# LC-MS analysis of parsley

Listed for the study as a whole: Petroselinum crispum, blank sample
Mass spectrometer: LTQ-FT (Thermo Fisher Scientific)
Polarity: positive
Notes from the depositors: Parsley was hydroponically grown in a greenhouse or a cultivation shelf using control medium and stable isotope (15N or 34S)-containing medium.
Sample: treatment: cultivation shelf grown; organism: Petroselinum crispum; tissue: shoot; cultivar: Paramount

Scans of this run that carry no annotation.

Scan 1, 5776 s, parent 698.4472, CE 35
680.3351 100
679.4035 56
572.4871 44
599.5534 36
663.3403 32
533.5021 30
648.7413 29
629.0683 29
662.5900 27
638.4686 26
298.8833 24
385.9028 24
495.3600 22
525.5407 22

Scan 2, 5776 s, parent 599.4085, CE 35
581.5126 100
507.3842 54
221.1329 26
580.6403 25
391.3054 22
563.5583 14
377.2534 12
419.3584 10
431.3739 10
541.5487 9
387.3308 8
525.5176 8
235.1064 8
233.2373 7

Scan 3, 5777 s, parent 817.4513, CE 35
798.5833 100
799.6552 65
731.5847 59
507.3805 47
567.3951 34
491.4697 31
730.6068 27
519.4147 24
492.3998 22
655.4904 19
539.2982 19
347.2574 19
757.4506 18
566.4858 18

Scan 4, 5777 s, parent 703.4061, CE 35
425.2650 100
519.3839 76
491.4772 8
685.4893 6
541.5605 2
453.3446 2

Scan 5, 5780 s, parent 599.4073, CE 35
581.5654 100
507.4524 46
221.0893 36
580.6406 24
431.3084 14
419.3359 13
563.3463 13
391.3851 11
209.1774 10
233.1552 9
299.3070 9
377.3781 9
541.5714 9
489.4152 8

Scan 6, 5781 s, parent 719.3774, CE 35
441.1835 100
519.2924 32
701.3574 24
535.4643 21
442.3005 16
702.6633 15
619.5665 10
547.4703 9
493.4973 9
529.3833 8
421.4652 8
536.3099 7
502.6002 7
491.5008 6

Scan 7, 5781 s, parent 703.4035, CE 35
425.2601 100
519.4830 79
491.4026 9
685.6935 4
684.8510 3
453.2787 3
541.3392 3

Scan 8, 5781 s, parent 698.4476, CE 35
681.5790 100
573.5151 49
587.1428 47
680.5623 47
527.4014 41
515.5417 37
653.6257 36
614.2999 34
405.2485 23
587.7523 22
615.6523 22
629.3775 22
495.3671 21
663.2047 21

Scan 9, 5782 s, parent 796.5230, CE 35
738.7886 100
737.5709 81
491.3876 72
778.4355 62
769.5239 57
547.4108 57
596.2062 44
752.8467 42
528.2822 42
699.7502 41
657.1917 38
516.5919 35
702.8986 35
750.5109 33

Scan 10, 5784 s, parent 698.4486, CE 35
681.5987 100
587.4921 78
573.4802 72
475.2957 27
555.2866 25
645.7038 24
680.6227 24
629.1844 21
527.1489 21
353.2760 21
331.3018 21
626.5805 20
607.5576 19
549.5364 18

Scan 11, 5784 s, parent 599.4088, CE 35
581.5108 100
507.4566 48
221.0946 28
563.5577 17
580.4642 15
391.2771 13
431.3628 11
299.1446 11
419.2377 10
365.2609 9
527.4191 8
525.4033 8
287.2029 7
541.4827 7

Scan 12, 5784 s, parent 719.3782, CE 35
441.2214 100
701.5259 63
519.5076 32
557.4352 27
535.2698 24
563.4399 17
442.2246 12
579.5812 10
691.9699 10
661.3779 10
558.4558 9
677.5991 9
619.6055 8
575.5066 8

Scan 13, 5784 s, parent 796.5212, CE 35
778.4307 100
737.5786 54
715.7999 53
547.4682 48
331.9612 44
491.4760 44
652.2576 41
777.7061 39
466.3862 37
733.8412 37
664.0558 36
661.4562 30
669.3077 29
632.9142 27

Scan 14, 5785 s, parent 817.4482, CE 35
539.3548 100
731.5206 88
798.6415 81
799.6175 50
567.3712 43
772.7371 36
535.3881 28
523.4423 27
492.4637 25
507.2406 23
691.4390 21
565.8412 19
557.3721 19
527.5812 19

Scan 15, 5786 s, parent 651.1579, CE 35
271.0805 100
519.1776 54
565.1016 7
433.1124 6
475.1586 4
632.6827 4
633.5884 2

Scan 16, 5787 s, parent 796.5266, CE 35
778.1749 100
491.5850 64
736.6242 63
779.1633 38
738.6212 36
513.3169 35
737.6149 35
547.5754 30
764.7401 28
666.3420 27
640.6111 27
749.6167 25
519.4088 24
623.5775 23

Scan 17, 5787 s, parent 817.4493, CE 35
798.6309 100
799.6316 98
731.6308 92
539.3024 63
567.4138 61
507.2362 60
772.8209 60
523.2112 50
519.8452 43
730.8493 36
521.5366 36
781.7960 35
295.0620 34
729.2117 30

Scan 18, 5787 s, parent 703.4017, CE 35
425.2726 100
519.4060 79
491.4132 12
685.4459 4
453.3685 4
684.6776 2

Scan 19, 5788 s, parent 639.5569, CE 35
621.5581 100
389.3323 49
407.0389 32
387.2242 27
579.2738 26
620.7070 21
611.5485 18
371.3489 13
581.4572 10
369.1634 10
580.2918 8
607.3666 7
205.0856 5
565.4178 5

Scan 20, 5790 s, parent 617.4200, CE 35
599.5901 100
598.5839 42
431.3904 31
559.5580 23
581.5418 17
221.1836 13
524.4123 10
225.1221 8
525.4059 8
247.1506 8
499.5776 8
580.5415 7
391.3967 7
181.0880 7

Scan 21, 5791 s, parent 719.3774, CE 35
441.2944 100
700.5421 76
584.2296 54
535.3592 26
701.5180 25
583.3668 23
519.4304 20
674.3322 16
492.3129 14
546.5642 13
423.3934 13
565.4471 12
618.5760 12
513.4921 10

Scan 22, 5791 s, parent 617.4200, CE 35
599.4648 100
600.5198 46
431.3276 22
581.5904 14
559.4193 12
525.4442 10
221.1584 10
206.9750 9
225.2064 8
432.4943 8
391.4474 8
582.5342 8
377.3897 7
209.1124 7

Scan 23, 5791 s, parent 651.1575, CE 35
271.1239 100
519.1534 66
565.0771 6
433.2056 5
475.2732 4
633.4940 4
632.6608 3
403.2115 2

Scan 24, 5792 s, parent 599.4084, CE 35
581.4673 100
582.5026 53
507.4606 49
221.1127 32
415.3289 21
508.4252 17
391.4072 15
563.5023 13
431.4404 12
419.3688 11
564.4374 11
247.1081 10
365.3885 10
377.3242 9

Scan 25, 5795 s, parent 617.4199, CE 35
599.5018 100
598.4484 37
581.4874 14
431.5253 12
559.4932 12
221.0866 11
246.9810 8
391.3407 8
377.3682 7
208.9994 7
523.6046 6
315.2285 6
525.4547 6
331.3029 6

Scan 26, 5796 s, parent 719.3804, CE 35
441.3104 100
700.6399 72
583.8615 63
701.5873 58
584.5705 32
591.5721 20
519.4125 19
557.4186 16
626.5605 15
560.6129 15
563.4689 14
645.5210 14
593.1704 13
661.4331 12

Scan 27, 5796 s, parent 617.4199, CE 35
599.5028 100
600.4713 48
431.3508 24
581.4474 13
559.4901 12
221.1119 11
525.2958 10
377.3439 10
363.3436 8
225.1666 8
209.2122 8
273.2229 7
299.2737 7
365.2567 7

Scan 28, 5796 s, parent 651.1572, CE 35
271.0509 100
519.1033 55
565.1974 6
433.1183 4
633.3819 4
475.3080 3
632.4940 3

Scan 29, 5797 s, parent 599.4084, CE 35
581.4566 100
507.4361 44
582.5157 40
415.3063 32
221.0800 27
391.3411 18
419.4462 13
508.4927 12
563.4212 12
431.3965 7
239.2254 7
543.5124 7
287.2596 6
489.5266 6

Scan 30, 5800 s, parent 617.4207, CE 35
599.4813 100
598.5452 28
431.3075 15
581.5200 12
559.5693 10
221.2403 8
391.3838 7
580.6852 7
525.4327 6
524.4772 6
377.3677 5
300.9553 5
327.2999 5
541.3359 5

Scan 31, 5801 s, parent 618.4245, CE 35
599.5005 100
600.4586 29
431.2445 17
581.5165 13
559.5135 11
221.1352 8
223.2033 7
377.3117 7
391.3181 7
582.5797 6
525.2418 6
409.2626 6
523.5787 6
541.4283 6

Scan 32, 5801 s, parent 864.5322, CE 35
847.4848 100
846.7861 34
679.3626 19
845.3884 18
832.4777 15
759.3707 14
309.1534 12
583.5011 11
551.7460 10
803.6800 10
597.5457 9
592.9391 9
831.5730 9
539.2736 8

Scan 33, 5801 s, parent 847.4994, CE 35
829.6536 100
828.5588 92
815.7891 78
789.5170 66
749.6599 43
519.3765 41
815.1335 35
683.3722 35
685.7043 29
520.3856 28
733.6779 27
465.3322 26
803.6096 25
456.7476 23

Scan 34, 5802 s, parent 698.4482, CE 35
680.5439 100
679.5632 64
511.7762 29
332.1905 20
645.5242 19
368.3909 17
586.6986 15
564.3378 15
388.6989 14
390.2734 12
387.4372 11
639.5743 11
312.2046 10
634.1042 10

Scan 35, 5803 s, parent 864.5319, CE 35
847.5151 100
846.7573 49
845.6590 25
831.3969 13
723.4988 13
765.5166 12
551.5358 10
815.0956 9
441.2571 9
803.9188 8
817.4456 8
801.6534 7
749.6623 7
700.6248 7

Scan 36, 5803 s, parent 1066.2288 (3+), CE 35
815.4446 100
1067.8091 43
655.4153 34
897.6294 33
892.7749 33
794.5073 32
816.5098 29
1030.6034 28
1048.5466 24
858.5602 22
960.5535 22
987.5303 20
783.2511 20
1023.7924 20

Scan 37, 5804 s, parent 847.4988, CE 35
815.5590 100
829.5185 42
828.7422 36
491.2991 25
789.4006 23
830.7272 22
567.6435 16
787.9431 15
483.3741 15
603.5681 12
599.2542 11
677.2629 10
535.2809 9
731.6124 9

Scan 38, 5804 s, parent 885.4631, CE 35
721.4773 100
867.6187 29
557.3377 24
866.7859 19
838.3095 12
842.1890 11
810.7422 11
690.7007 11
826.5850 11
841.5658 9
750.5287 9
687.4609 9
689.5880 8
573.1829 8

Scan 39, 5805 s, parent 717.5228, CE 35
519.4458 100
699.6610 95
698.8043 77
438.3406 76
521.5394 63
520.5043 50
365.2382 44
279.0312 41
437.3745 40
507.4484 36
543.4628 32
659.3276 27
673.5250 27
335.0484 26

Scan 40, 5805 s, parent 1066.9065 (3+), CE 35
816.3716 100
1048.3875 43
817.3851 23
930.6014 15
1049.9634 14
994.9597 11
759.6320 11
744.9188 10
852.5217 10
777.3478 9
784.4696 9
1010.6169 9
1031.2782 9
530.4205 8

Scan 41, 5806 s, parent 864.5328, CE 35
847.5810 100
846.5861 43
679.4238 23
845.6032 21
831.4876 15
309.1109 12
803.3795 12
301.0914 11
723.6271 8
832.6320 7
573.5156 7
529.2281 7
765.5936 6
652.8514 6

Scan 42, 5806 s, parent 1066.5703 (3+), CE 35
815.5350 100
816.7163 58
1047.5535 22
869.6558 17
799.4989 12
736.6519 12
1048.5863 8
854.0247 8
933.0295 7
805.4353 6
1068.2239 6
696.5460 6
919.6376 5
565.2492 5

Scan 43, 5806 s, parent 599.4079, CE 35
581.4543 100
507.4140 58
221.1060 44
580.4983 42
563.5244 17
377.2444 11
419.3698 10
391.4086 9
233.2718 9
525.4940 9
441.3164 8
431.5021 8
247.1559 8
387.3510 7

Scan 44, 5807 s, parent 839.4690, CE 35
527.3275 100
821.5593 71
471.3120 66
675.5388 64
820.7510 61
657.5285 50
455.2831 40
769.4070 27
694.8159 25
663.7036 23
641.5887 22
806.7115 22
792.9561 21
293.2906 19

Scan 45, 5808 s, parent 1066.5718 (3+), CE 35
815.4370 100
816.4891 28
1048.6438 27
674.3322 11
1020.0215 11
686.0251 10
491.2437 8
497.2909 7
509.4008 7
765.4435 7
679.7394 7
1047.3047 7
731.4694 7
800.0027 7

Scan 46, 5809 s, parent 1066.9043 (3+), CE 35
816.5642 100
815.4958 41
1048.6213 23
1190.5850 16
885.4388 14
958.5991 12
906.9388 11
787.4475 11
491.1987 11
798.6777 9
748.5467 9
1033.0975 9
905.6614 8
778.7029 8

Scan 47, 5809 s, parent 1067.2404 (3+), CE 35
816.7155 100
1048.8824 40
815.5688 29
760.2557 24
1127.9709 20
785.7251 19
546.1077 19
1200.4370 18
1021.4061 16
687.7410 15
1022.7227 14
895.6674 14
1582.5192 13
981.7708 13

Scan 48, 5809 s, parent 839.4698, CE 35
675.4485 100
527.2338 85
793.2131 67
820.3121 63
471.3225 46
821.7159 39
667.4885 35
821.0715 24
699.4177 22
657.3471 20
665.4412 20
541.3593 19
595.1733 18
781.2327 18

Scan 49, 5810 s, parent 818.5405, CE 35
800.6094 100
759.6622 32
757.7537 31
731.6769 29
799.6352 27
790.0096 21
507.5742 21
250.9760 17
744.0930 16
520.1504 16
515.7453 16
469.0788 15
508.3832 15
684.6791 14

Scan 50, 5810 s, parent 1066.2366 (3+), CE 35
815.5143 100
816.6543 39
1043.3938 39
1048.5454 20
703.8470 17
848.1781 13
1020.0559 12
888.0201 12
809.6049 11
708.7640 10
787.6417 10
907.7222 9
839.8522 9
909.7205 9

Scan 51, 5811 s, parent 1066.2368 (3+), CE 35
816.6427 100
1030.4139 82
817.5084 75
887.8512 72
815.6371 59
492.2075 54
1048.8380 49
1024.9347 44
1049.5297 39
568.3125 38
968.2216 37
516.3192 36
742.7422 36
654.4097 32

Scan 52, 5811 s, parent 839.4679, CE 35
527.2656 100
821.6228 46
820.5847 45
675.4047 45
471.2484 22
794.5866 20
785.7386 15
792.4093 14
795.5958 13
509.3635 13
639.7438 11
765.2115 11
573.3991 11
673.8129 11

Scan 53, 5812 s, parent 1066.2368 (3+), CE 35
815.5546 100
816.6733 39
1048.3206 21
585.9418 14
1030.6937 10
977.6876 10
496.5048 10
951.7513 9
957.2968 9
763.7059 8
915.4073 7
727.5796 7
713.4369 6
843.4730 6

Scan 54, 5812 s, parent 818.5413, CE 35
799.6851 100
800.6804 86
540.4447 61
539.3691 59
720.5135 42
493.3174 42
731.8290 37
454.3083 32
287.0150 32
713.5883 31
708.4654 30
693.5435 29
782.3832 28
773.0034 27

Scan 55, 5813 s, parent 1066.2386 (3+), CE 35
816.4735 100
1212.7654 48
687.5065 31
1092.4001 30
904.3401 25
835.3755 24
976.3331 24
815.3713 23
676.6921 23
734.5212 23
1048.8306 22
1147.7150 17
1581.3734 17
934.6378 17

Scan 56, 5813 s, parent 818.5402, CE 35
800.5239 100
406.3444 58
493.1828 58
719.6758 55
540.4745 40
720.5516 40
494.4999 39
772.7001 33
801.7172 31
616.7441 30
566.5021 30
759.6688 28
347.2645 24
321.2836 24

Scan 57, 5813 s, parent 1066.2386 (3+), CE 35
815.5496 100
1048.3618 36
816.5757 30
1021.6160 27
909.1772 21
743.6076 21
1038.8418 19
663.3074 18
685.5002 16
859.7533 16
1037.3772 16
1009.9155 15
722.7471 14
1031.6478 13

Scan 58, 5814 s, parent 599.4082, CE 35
581.5038 100
507.4311 62
580.5965 35
221.1674 25
391.3705 20
419.3178 15
563.5714 15
377.3874 10
525.3213 9
233.1165 8
543.4664 7
539.5790 7
541.5834 7
413.2584 7

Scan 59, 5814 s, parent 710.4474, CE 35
664.3537 100
691.9951 96
693.2714 47
650.5333 43
649.8597 35
651.8135 23
652.7862 21
551.6508 19
496.4071 17
379.2780 17
681.0397 14
543.3420 13
556.6817 11
615.1106 11

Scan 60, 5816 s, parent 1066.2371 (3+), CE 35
815.5608 100
1021.7822 25
816.4214 25
395.6980 24
1007.3115 22
757.3082 21
1048.6493 21
829.9125 19
962.5767 19
508.5430 18
1037.6498 17
776.5637 15
991.3726 15
463.3992 15

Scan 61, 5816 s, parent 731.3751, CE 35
453.2087 100
712.7677 60
713.6602 29
647.7067 24
674.0023 23
668.6313 21
535.2059 18
604.5823 15
479.4044 15
559.6623 14
496.5301 14
503.4200 14
545.6268 13
672.9034 13

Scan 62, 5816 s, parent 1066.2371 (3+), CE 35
1023.4557 100
835.2242 87
1048.9628 83
1048.0328 69
1049.9840 68
989.8296 62
1068.0598 56
932.4806 54
1001.2948 48
1008.5936 47
1005.8027 41
1084.1444 35
993.4843 32
883.3771 32

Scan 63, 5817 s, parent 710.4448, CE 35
664.4921 100
692.4810 87
691.4888 59
650.3242 31
498.4601 30
584.3787 30
525.4090 29
313.2692 28
567.4262 27
651.4874 23
598.4586 22
511.4194 21
545.0622 21
581.4963 21

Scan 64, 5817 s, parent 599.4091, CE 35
581.4806 100
507.5346 59
580.6609 29
221.0254 24
391.2394 20
563.4025 17
515.5723 13
506.8235 12
419.4141 10
373.3129 10
431.2208 9
251.2313 8
539.2658 8
417.3849 8

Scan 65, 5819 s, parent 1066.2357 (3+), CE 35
1049.3575 100
1067.8290 64
758.1354 54
1671.8029 52
1190.7090 47
881.5277 43
1201.7513 42
935.0846 42
688.5414 41
1256.2002 40
1221.3309 40
499.0501 39
1021.7922 35
816.4261 34

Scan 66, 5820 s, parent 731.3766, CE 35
712.5287 100
453.3209 88
713.1718 59
713.8353 46
703.4232 26
663.0751 25
684.8951 22
685.7946 22
673.6057 20
549.9370 19
519.5141 17
573.7511 17
301.1150 16
535.3909 16

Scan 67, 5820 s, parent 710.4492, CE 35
691.6791 100
664.5093 47
692.4691 47
649.9818 43
693.5966 38
511.2643 32
313.2208 24
575.6119 23
637.7180 22
572.8041 20
631.4669 20
663.2249 18
524.5813 18
499.2823 17

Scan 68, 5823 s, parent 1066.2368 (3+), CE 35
1000.1316 100
1049.3521 100
739.5547 56
1017.3193 51
1092.3744 51
1221.7620 50
1007.8292 43
758.9624 37
572.3110 36
1200.8973 34
1010.7690 34
1069.2434 33
1357.2343 33
1024.9635 32

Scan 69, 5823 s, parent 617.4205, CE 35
599.5786 100
598.6987 53
559.4927 23
581.5934 21
431.3667 17
524.3259 14
221.2146 14
525.4266 9
364.3091 9
353.3563 9
464.5162 8
571.5897 7
236.9687 7
311.2593 7

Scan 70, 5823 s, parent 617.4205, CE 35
599.4718 100
561.5373 40
600.5077 38
581.5093 25
431.4400 16
559.5988 15
525.3289 13
221.1061 9
301.2492 8
364.2440 6
557.4936 6
223.1882 6
582.5390 5
523.7305 5

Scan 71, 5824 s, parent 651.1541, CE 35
271.0907 100
519.1554 56
433.1450 6
632.6666 5
565.2210 5
475.0659 4
633.5945 3

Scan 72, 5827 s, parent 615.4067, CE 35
599.5758 100
598.5707 42
581.5818 22
431.2162 17
221.1359 16
559.5978 14
525.4414 11
524.0098 10
580.3960 8
571.4836 7
287.2384 7
365.1147 6
353.2540 6
207.1935 6

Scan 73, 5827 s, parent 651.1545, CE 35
271.0454 100
519.1631 62
433.1633 5
633.5219 5
632.5541 4
565.2421 4
475.1874 3
501.1591 2
403.0379 2

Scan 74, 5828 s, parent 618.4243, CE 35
599.4737 100
561.5283 52
600.4829 31
431.4052 19
581.4936 18
221.1592 10
525.3035 9
560.8036 8
559.5671 8
234.9803 8
225.2341 8
377.4080 7
275.2699 7
365.3679 6

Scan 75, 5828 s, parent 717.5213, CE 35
699.5623 100
520.4953 47
438.2809 37
491.4084 35
437.2529 34
698.4255 32
673.5131 28
405.3911 27
439.3309 21
519.6230 20
389.2939 20
543.5481 19
559.5826 18
591.4409 16

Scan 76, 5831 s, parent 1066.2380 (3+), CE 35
1047.5547 100
798.6017 84
1002.5432 71
737.6078 54
496.3576 53
767.7957 47
899.9216 46
1005.2910 43
867.9792 40
758.4750 39
626.7245 37
945.9391 35
902.8251 34
990.5771 32

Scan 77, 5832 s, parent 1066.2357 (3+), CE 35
1048.7903 100
363.1129 30
654.7036 24
1068.1674 24
897.8281 19
936.7213 18
487.0047 17
754.5076 14
725.5709 13
1026.5051 13
1025.4163 12
1027.8752 12
813.9376 12
902.9253 11

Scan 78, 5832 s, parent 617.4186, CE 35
599.4742 100
598.5388 35
559.5992 16
581.6279 15
431.4515 15
221.2750 10
524.4874 10
391.4111 7
209.1905 7
377.3558 7
351.2694 6
557.4141 5
277.2649 5
573.5723 5

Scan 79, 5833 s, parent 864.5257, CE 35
847.1630 100
845.7924 62
723.5101 52
682.8995 49
801.4828 41
565.4074 37
578.2590 36
705.4235 30
819.9424 27
733.7609 27
803.6262 26
729.3571 23
815.6625 22
539.3945 21

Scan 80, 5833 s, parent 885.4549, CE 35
721.4746 100
866.7556 9
840.9529 8
771.4905 7
750.6475 6
841.8021 5
866.0166 4
684.0009 4
583.4647 4
756.0371 4
652.7245 4
813.6387 4
670.8141 4
572.8031 4

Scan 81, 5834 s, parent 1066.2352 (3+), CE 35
646.3354 100
1049.1228 74
965.6094 70
1047.7085 67
513.2874 64
491.3231 60
559.6217 57
986.8650 57
739.9804 45
754.2490 42
510.7921 40
1019.4493 40
860.0872 39
1022.9502 37

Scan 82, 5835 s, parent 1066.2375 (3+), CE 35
902.6107 100
1048.1785 86
1048.8586 82
1022.6431 77
997.7493 76
750.6010 71
913.5460 63
988.4058 49
1038.7710 46
866.5665 39
981.2322 35
548.0228 32
633.4655 31
673.3064 30

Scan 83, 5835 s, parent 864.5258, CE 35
847.3090 100
846.5962 98
743.3668 82
845.6714 49
729.5883 49
779.4581 29
584.4714 27
289.1400 27
679.4421 27
803.4433 26
520.6458 25
809.5063 23
730.6044 22
689.6304 20

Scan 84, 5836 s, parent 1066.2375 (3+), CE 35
1048.5031 100
1000.6237 78
775.8326 76
496.4931 46
786.7047 46
574.6940 46
1034.8340 39
953.5693 39
812.8206 36
766.7973 36
893.7922 35
1067.9474 34
438.0988 30
1015.5690 29

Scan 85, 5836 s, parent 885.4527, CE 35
721.4527 100
867.5599 14
866.7175 9
849.7415 6
839.4713 6
851.5810 6
771.7780 5
866.1098 5
773.5498 5
647.2963 5
573.6199 4
855.2673 4
589.5937 4
383.3830 4

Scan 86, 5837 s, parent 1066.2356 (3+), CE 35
1048.6685 100
1023.8635 72
980.0708 69
798.6008 39
920.8264 39
652.3829 34
1009.9677 31
774.6316 27
858.0470 26
816.6235 23
1005.1328 22
660.6234 18
948.3990 17
608.3143 16

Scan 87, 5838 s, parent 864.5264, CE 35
847.1873 100
743.3336 16
730.0691 12
329.1869 12
845.7945 10
683.0380 10
549.8162 8
817.8502 8
639.3668 7
713.4217 7
820.6693 6
359.0729 5
805.2814 5
772.0663 5

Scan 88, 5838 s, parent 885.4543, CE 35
721.4494 100
867.5022 17
866.4725 10
733.5004 5
739.6428 5
557.3947 5
759.4837 5
773.6840 4
659.1070 4
591.3149 4
603.3641 4
575.4811 3
743.1208 3
852.8362 3

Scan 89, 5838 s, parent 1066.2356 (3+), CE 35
1047.6782 100
836.6748 72
815.7740 68
1048.4285 67
624.4249 59
1034.6001 56
765.2900 50
685.0081 47
1049.0364 47
773.3313 47
922.7368 45
1020.0632 44
1022.2101 40
659.3055 36

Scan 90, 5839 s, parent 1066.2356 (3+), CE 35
1067.9429 100
1030.9524 60
1033.7268 46
628.5262 45
1021.9382 45
483.6270 40
995.3287 39
1048.6156 37
938.7194 36
1580.7152 36
1020.7081 34
484.2716 29
498.5228 29
785.6289 29

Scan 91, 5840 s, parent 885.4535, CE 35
721.5232 100
867.6501 23
866.6638 13
825.5284 7
750.4225 7
713.8114 6
772.6208 5
488.9365 5
725.6645 4
826.3532 4
848.4991 4
573.4127 4
539.3662 4
774.0467 4
